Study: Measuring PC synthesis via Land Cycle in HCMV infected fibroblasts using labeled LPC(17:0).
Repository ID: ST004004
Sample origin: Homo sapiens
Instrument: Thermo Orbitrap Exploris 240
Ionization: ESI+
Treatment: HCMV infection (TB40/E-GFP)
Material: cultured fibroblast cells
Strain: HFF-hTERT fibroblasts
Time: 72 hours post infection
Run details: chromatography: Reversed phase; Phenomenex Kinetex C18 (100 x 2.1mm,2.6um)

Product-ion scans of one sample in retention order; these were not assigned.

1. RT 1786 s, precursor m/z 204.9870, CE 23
{65.012, 83} {88.978, 104} {180.146, 97} {204.987, 999}

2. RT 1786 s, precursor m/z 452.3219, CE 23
{66.022, 909} {88.978, 999} {91.990, 807} {388.958, 982}

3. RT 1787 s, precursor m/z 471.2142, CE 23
{90.967, 114} {200.860, 110} {228.967, 166} {276.312, 121} {311.974, 108}
{448.111, 131} {471.215, 999}

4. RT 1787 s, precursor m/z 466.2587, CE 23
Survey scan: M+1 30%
{60.357, 666} {103.604, 999} {203.021, 904} {205.112, 761}

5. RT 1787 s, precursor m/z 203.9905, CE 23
{52.020, 146} {91.974, 122} {95.941, 136} {203.991, 999}

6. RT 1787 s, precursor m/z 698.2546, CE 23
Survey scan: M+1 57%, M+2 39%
{216.059, 674} {239.095, 787} {295.104, 999} {333.761, 651} {427.138, 839}

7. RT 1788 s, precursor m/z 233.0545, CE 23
{160.265, 153} {187.720, 172} {191.655, 139} {198.488, 175} {228.965, 205}
{233.054, 999}

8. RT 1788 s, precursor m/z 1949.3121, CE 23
{162.505, 783} {203.158, 792} {228.968, 768} {245.972, 743} {349.434, 784}
{1110.115, 851} {1471.690, 999} {1867.175, 911}

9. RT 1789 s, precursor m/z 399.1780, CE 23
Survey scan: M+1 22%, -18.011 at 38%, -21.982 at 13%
{156.194, 20} {234.093, 20} {242.254, 19} {251.765, 20} {399.178, 999}

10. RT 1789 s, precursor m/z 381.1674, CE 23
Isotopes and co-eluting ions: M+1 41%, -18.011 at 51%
{99.017, 47} {118.859, 64} {202.089, 79} {228.964, 54} {233.042, 51}
{381.167, 999}

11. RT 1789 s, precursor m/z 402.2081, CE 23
{74.058, 595} {112.006, 551} {155.863, 546} {175.859, 704} {202.089, 999}
{205.927, 631} {232.276, 591} {272.708, 592}

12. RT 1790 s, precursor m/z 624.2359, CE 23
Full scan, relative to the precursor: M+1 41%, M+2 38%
{74.895, 486} {202.089, 999} {228.969, 645} {256.020, 458} {262.271, 499}
{378.077, 443} {549.306, 453} {582.087, 535}

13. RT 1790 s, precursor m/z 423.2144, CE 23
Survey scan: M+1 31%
{55.898, 44} {75.007, 52} {138.136, 45} {235.167, 51} {320.322, 46}
{349.657, 48} {423.214, 999}

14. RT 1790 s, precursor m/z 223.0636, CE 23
{49.953, 207} {61.056, 167} {62.032, 175} {116.905, 176} {117.911, 189}
{202.089, 325} {223.063, 999}

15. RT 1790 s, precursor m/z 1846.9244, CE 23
{202.089, 999} {215.324, 583} {224.288, 614} {443.496, 568} {498.307, 645}
{500.038, 553} {570.489, 607} {1047.631, 723} {1367.185, 755} {1488.531, 699}

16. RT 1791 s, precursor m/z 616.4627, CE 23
{112.974, 438} {120.920, 465} {182.800, 397} {214.788, 468} {228.959, 528}
{228.971, 999} {267.197, 485} {442.789, 444} {526.441, 418} {532.790, 454}

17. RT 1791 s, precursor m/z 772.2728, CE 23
{88.978, 519} {106.003, 472} {132.895, 481} {173.878, 497} {202.089, 999}
{337.375, 547} {567.792, 571} {585.488, 576} {605.399, 549} {614.706, 529}

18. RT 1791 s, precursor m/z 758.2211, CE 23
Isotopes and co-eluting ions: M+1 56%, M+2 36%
{221.085, 178} {239.095, 213} {281.051, 409} {299.062, 999} {341.019, 142}
{355.070, 520} {359.028, 423} {415.036, 490} {429.088, 715} {503.107, 525}

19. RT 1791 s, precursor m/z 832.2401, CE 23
{119.901, 87} {221.085, 92} {239.096, 132} {281.052, 118} {299.062, 265}
{355.070, 999} {415.038, 173} {420.750, 93} {429.091, 154} {624.411, 92}

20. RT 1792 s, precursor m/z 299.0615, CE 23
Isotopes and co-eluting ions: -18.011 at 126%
{73.071, 561} {74.088, 545} {195.869, 584} {225.128, 711} {228.973, 760}
{299.061, 999}

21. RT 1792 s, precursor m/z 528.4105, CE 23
{63.912, 873} {78.017, 889} {193.912, 827} {214.922, 999} {258.014, 894}
{262.709, 917}

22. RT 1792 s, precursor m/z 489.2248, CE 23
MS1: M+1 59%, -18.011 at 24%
{72.002, 59} {185.052, 76} {228.970, 260} {389.772, 53} {400.984, 65}
{489.224, 999}

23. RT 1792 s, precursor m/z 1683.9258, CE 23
{180.474, 823} {470.979, 927} {624.431, 979} {851.533, 910} {1136.103, 999}
{1212.137, 974} {1504.979, 870}

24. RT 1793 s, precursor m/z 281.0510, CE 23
{59.909, 292} {74.894, 288} {141.031, 290} {175.197, 284} {202.089, 651}
{281.051, 999}

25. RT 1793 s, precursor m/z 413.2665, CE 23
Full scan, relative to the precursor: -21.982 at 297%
{67.616, 128} {88.746, 137} {102.143, 132} {128.792, 120} {200.923, 140}
{312.018, 147} {413.266, 999}

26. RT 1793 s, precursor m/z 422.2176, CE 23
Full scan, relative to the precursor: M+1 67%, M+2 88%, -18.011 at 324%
{63.960, 420} {64.024, 425} {202.089, 999} {208.179, 470} {221.904, 400}
{282.864, 409} {335.091, 491} {386.873, 420}

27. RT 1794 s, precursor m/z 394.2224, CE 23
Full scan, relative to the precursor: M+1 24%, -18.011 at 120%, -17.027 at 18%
{54.705, 999} {65.184, 831} {73.840, 728} {87.747, 726} {124.212, 760}
{125.499, 748} {214.687, 764} {282.697, 738} {283.768, 807}

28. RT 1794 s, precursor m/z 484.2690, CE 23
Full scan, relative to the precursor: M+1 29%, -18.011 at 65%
{70.008, 308} {110.149, 347} {228.966, 290} {432.658, 270} {484.274, 999}

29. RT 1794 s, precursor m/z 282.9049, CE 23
{50.896, 350} {68.935, 353} {89.991, 383} {94.131, 352} {107.022, 348}
{228.965, 999} {261.103, 412}

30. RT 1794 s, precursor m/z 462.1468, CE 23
{113.030, 542} {144.045, 520} {178.938, 509} {202.089, 999} {341.054, 579}
{348.377, 585} {377.443, 490}

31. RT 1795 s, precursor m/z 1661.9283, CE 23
{168.447, 320} {183.835, 313} {202.089, 651} {202.169, 343} {207.697, 320}
{228.958, 999} {228.974, 817} {343.398, 300} {480.654, 320} {1228.354, 342}

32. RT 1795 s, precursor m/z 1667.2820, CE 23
{202.089, 999} {225.184, 544} {228.960, 714} {336.272, 571} {680.341, 644}
{881.459, 797} {1114.843, 612} {1574.799, 662}

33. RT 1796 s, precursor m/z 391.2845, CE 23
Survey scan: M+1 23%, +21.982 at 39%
{151.940, 411} {202.066, 999} {228.968, 745} {299.795, 378} {362.764, 442}

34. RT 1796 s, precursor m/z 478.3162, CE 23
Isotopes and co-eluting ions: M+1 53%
{53.921, 740} {60.025, 792} {163.914, 743} {197.223, 669} {228.967, 999}
{259.743, 737}

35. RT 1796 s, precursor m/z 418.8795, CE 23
{58.957, 737} {147.124, 638} {200.077, 608} {212.187, 616} {228.967, 999}

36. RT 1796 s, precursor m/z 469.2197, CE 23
{53.961, 191} {87.977, 185} {127.090, 257} {192.027, 184} {192.941, 238}
{202.089, 377} {289.022, 233} {469.220, 999}

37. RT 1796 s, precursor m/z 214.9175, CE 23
{55.019, 165} {129.102, 159} {158.928, 261} {186.923, 547} {202.089, 335}
{204.933, 260} {214.918, 999}

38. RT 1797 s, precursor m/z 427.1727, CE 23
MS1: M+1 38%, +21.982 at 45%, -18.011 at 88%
{54.023, 200} {56.919, 182} {195.961, 200} {202.089, 406} {213.820, 196}
{258.930, 187} {356.022, 198} {362.067, 205} {427.171, 999}

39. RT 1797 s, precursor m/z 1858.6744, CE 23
{150.266, 636} {202.089, 999} {263.178, 595} {275.229, 542} {549.444, 606}
{624.391, 688} {1199.431, 691} {1579.237, 573}

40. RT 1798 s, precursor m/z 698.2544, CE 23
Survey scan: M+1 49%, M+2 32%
{88.978, 610} {159.984, 534} {202.089, 999} {232.059, 569} {259.261, 563}
{606.695, 622}

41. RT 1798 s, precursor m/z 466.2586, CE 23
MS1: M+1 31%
{88.978, 999} {211.906, 878} {227.033, 824} {228.965, 999} {415.854, 881}

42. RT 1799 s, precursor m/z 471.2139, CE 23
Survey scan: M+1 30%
{148.932, 114} {165.985, 129} {202.078, 691} {228.965, 213} {282.287, 121}
{349.972, 124} {371.024, 127} {471.215, 999}

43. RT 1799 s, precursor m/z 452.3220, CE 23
{53.949, 249} {80.061, 244} {202.078, 999} {250.997, 248} {402.265, 253}

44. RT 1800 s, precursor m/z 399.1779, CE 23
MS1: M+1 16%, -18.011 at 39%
{58.060, 19} {88.978, 23} {97.131, 21} {166.025, 20} {202.078, 108}
{253.738, 25} {267.158, 22} {394.809, 23} {399.178, 999}

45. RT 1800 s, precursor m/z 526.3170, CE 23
{193.856, 688} {202.846, 648} {228.964, 999} {234.275, 619} {340.311, 744}

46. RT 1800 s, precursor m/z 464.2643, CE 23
{61.070, 178} {85.046, 159} {134.999, 160} {142.817, 158} {202.078, 999}
{380.686, 162} {458.300, 159}
